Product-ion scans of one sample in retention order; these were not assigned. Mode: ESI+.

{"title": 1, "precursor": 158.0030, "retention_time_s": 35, "mz": [75.936,78.997,93.946,97.008,106.992,111.968,116.962,125.003,129.979,134.972,148.019,158.003], "h": [46,69,23,333,390,59,85,999,29,108,30,21]}

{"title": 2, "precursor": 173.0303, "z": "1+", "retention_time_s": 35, "mz": [97.008,99.003,122.019,132.004,149.962,150.014,173.030], "h": [24,105,558,150,32,999,23]}

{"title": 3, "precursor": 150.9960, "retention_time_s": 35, "mz": [82.014,86.993,87.004,99.003,100.024,105.003,110.009,113.964,118.035,122.019,123.014,123.023,128.019,146.030], "h": [65,88,84,34,461,257,89,34,151,32,60,57,999,184]}

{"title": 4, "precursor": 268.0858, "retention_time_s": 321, "mz": [171.033,189.044,209.048,227.059,243.286,245.070,263.080,268.089], "h": [49,45,21,435,20,999,556,59]}

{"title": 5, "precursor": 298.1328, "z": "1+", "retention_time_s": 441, "mz": [225.079,228.067,232.928,233.933,243.091,245.106,250.939,257.107,261.101,263.117,266.106,275.117,293.128,298.134], "h": [69,38,54,36,999,104,50,57,478,53,49,407,44,45]}

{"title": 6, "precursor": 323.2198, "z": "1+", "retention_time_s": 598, "mz": [93.070,95.086,107.086,111.081,160.168,221.153,239.108,249.151,265.104,267.160,295.129,305.177,305.211,323.220], "h": [23,35,26,24,22,23,24,28,39,29,22,27,35,999]}

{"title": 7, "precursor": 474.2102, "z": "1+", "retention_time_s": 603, "mz": [351.128,387.151,405.162,410.168,423.173,428.178,451.195], "h": [27,126,999,48,178,238,26]}

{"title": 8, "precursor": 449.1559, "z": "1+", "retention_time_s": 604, "mz": [149.907,230.027,248.053,322.310,365.082,381.079,383.098,403.125,408.130,421.135,426.140,444.151,449.156], "h": [38,38,43,42,48,70,78,276,86,400,999,299,115]}

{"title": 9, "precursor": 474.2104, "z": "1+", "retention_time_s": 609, "mz": [351.133,369.141,387.151,405.163,410.169,423.172,428.178,451.138], "h": [37,23,274,999,71,182,209,24]}

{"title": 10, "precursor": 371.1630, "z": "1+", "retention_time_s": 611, "mz": [75.894,81.070,93.905,95.086,109.102,123.042,195.063,243.237,245.024,289.156,311.089,366.434,371.164], "h": [13,32,15,25,18,24,22,17,12,20,17,17,999]}

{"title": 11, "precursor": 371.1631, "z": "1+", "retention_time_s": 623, "mz": [81.070,84.025,85.997,95.086,98.886,109.102,121.102,123.117,159.118,201.909,241.788,371.164], "h": [25,13,13,28,13,28,14,17,15,17,15,999]}

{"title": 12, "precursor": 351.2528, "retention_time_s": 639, "mz": [107.086,109.102,121.101,123.117,201.164,213.127,241.196,273.221,283.206,301.217,315.233,319.227,333.243,351.251], "h": [111,125,101,259,135,108,96,97,391,232,99,93,319,999]}

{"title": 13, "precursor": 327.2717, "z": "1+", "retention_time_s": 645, "mz": [77.006,81.070,83.086,95.016,95.086,97.101,109.032,109.101,113.027,118.032,309.262,327.274], "h": [148,34,35,999,39,42,26,32,54,144,23,210]}

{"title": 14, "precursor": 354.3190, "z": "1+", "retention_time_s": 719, "mz": [75.026,77.006,79.021,93.037,95.016,97.101,107.053,117.073,118.032,131.089,135.084,313.292,331.303,354.318], "h": [238,216,375,420,999,123,104,598,166,491,115,298,559,195]}

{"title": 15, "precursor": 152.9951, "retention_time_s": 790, "mz": [88.004,88.953,89.002,98.007,100.014,101.011,111.020,111.968,112.018,117.960,129.979,135.970,140.976,152.995], "h": [157,174,999,381,289,115,78,832,563,230,373,149,102,88]}

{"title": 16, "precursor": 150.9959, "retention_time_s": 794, "mz": [77.999,87.004,96.009,99.014,110.020,113.964,131.974], "h": [246,999,31,44,231,505,268]}

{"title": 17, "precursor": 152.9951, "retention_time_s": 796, "mz": [88.004,88.953,89.002,97.010,98.007,100.014,101.011,111.968,112.018,117.960,129.979,135.970,140.976,152.995], "h": [92,214,582,50,221,154,64,999,239,134,510,74,53,87]}

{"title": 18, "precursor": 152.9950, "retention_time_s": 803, "mz": [88.004,88.953,89.002,98.007,100.014,101.012,106.963,111.969,112.018,117.960,129.979,135.970,140.976,152.995], "h": [108,213,544,237,166,58,54,999,200,125,502,82,65,60]}

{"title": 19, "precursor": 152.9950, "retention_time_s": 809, "mz": [88.004,88.953,89.002,98.007,100.015,101.011,106.963,111.969,112.018,117.960,129.979,135.970,140.975,152.995], "h": [64,251,430,227,124,49,56,999,108,93,537,58,46,52]}

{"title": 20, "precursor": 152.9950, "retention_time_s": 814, "mz": [88.005,88.953,89.002,95.049,98.007,100.015,106.963,111.044,111.969,112.018,117.960,129.979,135.970,152.995], "h": [71,229,316,41,182,90,51,46,999,62,77,527,41,43]}

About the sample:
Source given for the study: environmental samples
Mass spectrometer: Q Exactive
Study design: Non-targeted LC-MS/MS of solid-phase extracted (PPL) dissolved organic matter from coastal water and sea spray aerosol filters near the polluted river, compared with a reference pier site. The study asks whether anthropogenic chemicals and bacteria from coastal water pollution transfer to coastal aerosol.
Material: aerosol filter extract
Dataset: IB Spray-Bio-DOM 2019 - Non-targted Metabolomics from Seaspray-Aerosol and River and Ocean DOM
